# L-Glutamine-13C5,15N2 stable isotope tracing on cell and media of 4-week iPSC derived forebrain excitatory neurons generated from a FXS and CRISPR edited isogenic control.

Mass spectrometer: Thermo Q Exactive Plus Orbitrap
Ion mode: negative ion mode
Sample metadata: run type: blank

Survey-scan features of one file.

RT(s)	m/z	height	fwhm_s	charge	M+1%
964	268.121	1.2e5	4	-	-
964	299.126	1.2e5	8	-	-
964	250.084	1.1e5	12	-	-
964	284.115	1.1e5	4	-	-
964	226.110	1.1e5	6	-	-
964	310.106	1.1e5	9	-	-
964	245.116	1.1e5	4	-	-
964	306.111	1.0e5	6	1	16
964	296.090	1.0e5	4	-	-
964	255.064	9.9e4	4	-	-
964	335.138	9.8e4	4	-	-
964	233.079	9.8e4	9	-	-
965	154.025	1.6e5	12	-	-
965	163.069	1.6e5	7	-	-
965	211.062	1.4e5	12	-	-
965	203.076	1.4e5	12	-	-
965	119.048	1.4e5	9	-	-
965	126.066	1.1e5	6	-	-
965	266.105	7.0e4	6	-	-
967	296.127	1.6e5	9	-	-
967	246.930	1.5e5	177	-	-
967	308.127	1.3e5	9	-	-
967	286.923	1.1e5	44	-	-
967	227.057	1.1e5	9	-	-
967	288.110	9.1e4	9	-	-
967	237.099	8.8e4	4	-	-
967	337.117	8.4e4	7	-	-
967	229.109	8.2e4	4	-	-
968	121.028	4.6e5	14	-	-
968	162.055	1.0e5	9	-	-
970	164.071	1.4e5	9	-	-
970	144.974	9.4e4	6	-	-
970	250.948	7.5e4	4	-	-
970	328.879	7.0e4	4	-	-
971	103.039	1.2e5	9	-	-
971	247.084	1.2e5	4	-	-
971	235.074	1.0e5	4	-	-
971	99.007	9.7e4	6	-	-
971	240.100	9.0e4	6	-	-
971	268.084	8.2e4	4	-	-
